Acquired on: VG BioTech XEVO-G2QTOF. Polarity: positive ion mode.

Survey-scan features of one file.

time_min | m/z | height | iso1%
1.35 | 407.023 | 1.2e2 | -
1.35 | 68.998 | 1.1e2 | -
1.35 | 116.070 | 1.9e2 | -
1.35 | 133.032 | 1.8e2 | -
1.36 | 130.966 | 3.8e2 | -
1.36 | 130.049 | 3.1e2 | -
1.36 | 189.040 | 1.7e2 | -
1.36 | 277.068 | 1.5e2 | -
1.36 | 215.139 | 1.1e2 | -
1.38 | 303.155 | 2.9e2 | -
1.38 | 117.054 | 2.8e2 | -
1.38 | 186.111 | 1.8e2 | -
1.38 | 143.033 | 1.5e2 | -
1.38 | 305.965 | 1.4e2 | -
1.38 | 337.089 | 1.4e2 | -
1.38 | 110.008 | 1.1e2 | -
1.38 | 242.144 | 1.1e2 | -
1.39 | 439.992 | 1.1e2 | -
1.40 | 230.994 | 4.7e2 | 12
1.40 | 344.091 | 1.9e2 | -
1.40 | 230.986 | 3.7e2 | -
1.40 | 303.152 | 3.3e2 | -
1.40 | 130.022 | 2.4e2 | -
1.40 | 230.944 | 1.2e2 | -
1.41 | 242.982 | 2.3e2 | -
1.41 | 381.081 | 1.9e2 | -
1.41 | 130.971 | 1.8e2 | -
1.41 | 277.032 | 1.6e2 | -
1.41 | 344.127 | 1.6e2 | -
1.41 | 279.102 | 1.6e2 | -
1.42 | 172.097 | 3.3e2 | -
1.42 | 140.006 | 3.1e2 | -
1.43 | 465.211 | 4.1e2 | -
1.43 | 391.987 | 1.5e2 | -
1.43 | 287.971 | 1.5e2 | -
1.43 | 212.013 | 1.2e2 | -
1.43 | 199.153 | 1.1e2 | -
1.43 | 439.970 | 1.1e2 | -
1.44 | 137.060 | 4.8e2 | -
1.44 | 465.204 | 4.3e2 | -
1.44 | 174.112 | 1.2e2 | -
1.44 | 154.088 | 2.7e2 | -
1.44 | 289.985 | 1.3e2 | -
1.44 | 143.952 | 1.3e2 | -
1.45 | 269.151 | 1.8e2 | -
1.45 | 132.137 | 1.6e2 | -
1.45 | 202.943 | 1.1e2 | -
1.46 | 148.058 | 2.2e2 | -
1.46 | 172.009 | 2.1e2 | -
1.46 | 149.929 | 1.2e2 | -
1.47 | 130.019 | 2.8e2 | -
1.47 | 391.977 | 1.1e2 | -
1.48 | 154.085 | 3.3e2 | -
1.48 | 193.034 | 2.4e2 | -
1.48 | 206.014 | 2.0e2 | -
1.48 | 284.133 | 1.4e2 | -
1.48 | 142.123 | 1.2e2 | -
1.49 | 212.009 | 2.7e2 | -
1.49 | 187.943 | 2.0e2 | -
1.49 | 206.011 | 1.6e2 | -
1.49 | 116.072 | 1.4e2 | -
1.49 | 98.982 | 1.4e2 | -
1.49 | 164.076 | 1.2e2 | -
1.50 | 144.100 | 3.1e2 | -
1.50 | 407.031 | 2.1e2 | -
1.53 | 287.980 | 2.1e2 | -
1.53 | 160.107 | 1.8e2 | -
1.53 | 120.065 | 1.5e2 | -
1.53 | 332.560 | 1.4e2 | -
1.54 | 394.991 | 2.3e2 | -
1.54 | 187.987 | 1.8e2 | -
1.54 | 164.072 | 1.7e2 | -
1.54 | 215.015 | 1.6e2 | -
1.55 | 158.117 | 1.3e2 | -
1.55 | 242.978 | 1.1e2 | -
1.56 | 200.161 | 1.5e2 | -
1.56 | 153.130 | 1.3e2 | -
1.56 | 229.159 | 1.9e2 | -
1.57 | 289.985 | 1.6e2 | -
1.57 | 202.182 | 1.5e2 | -
1.57 | 212.005 | 1.3e2 | -
1.57 | 188.092 | 4.5e2 | -
1.57 | 344.094 | 3.8e2 | -
1.57 | 200.166 | 1.5e2 | -
1.58 | 127.039 | 2.3e2 | -
1.58 | 143.959 | 1.6e2 | -
1.58 | 269.149 | 1.3e2 | -
1.58 | 182.988 | 1.2e2 | -
1.58 | 295.196 | 1.2e2 | -
1.59 | 437.974 | 3.7e2 | -
1.59 | 428.036 | 1.4e2 | -
1.59 | 165.051 | 1.3e2 | -
1.59 | 206.009 | 1.3e2 | -
1.59 | 98.980 | 1.1e2 | -
1.59 | 160.107 | 3.1e2 | -
1.59 | 135.947 | 1.5e2 | -
1.60 | 201.951 | 3.8e2 | -
1.60 | 128.951 | 3.2e2 | -
1.60 | 190.070 | 2.7e2 | -
1.60 | 346.121 | 2.5e2 | -
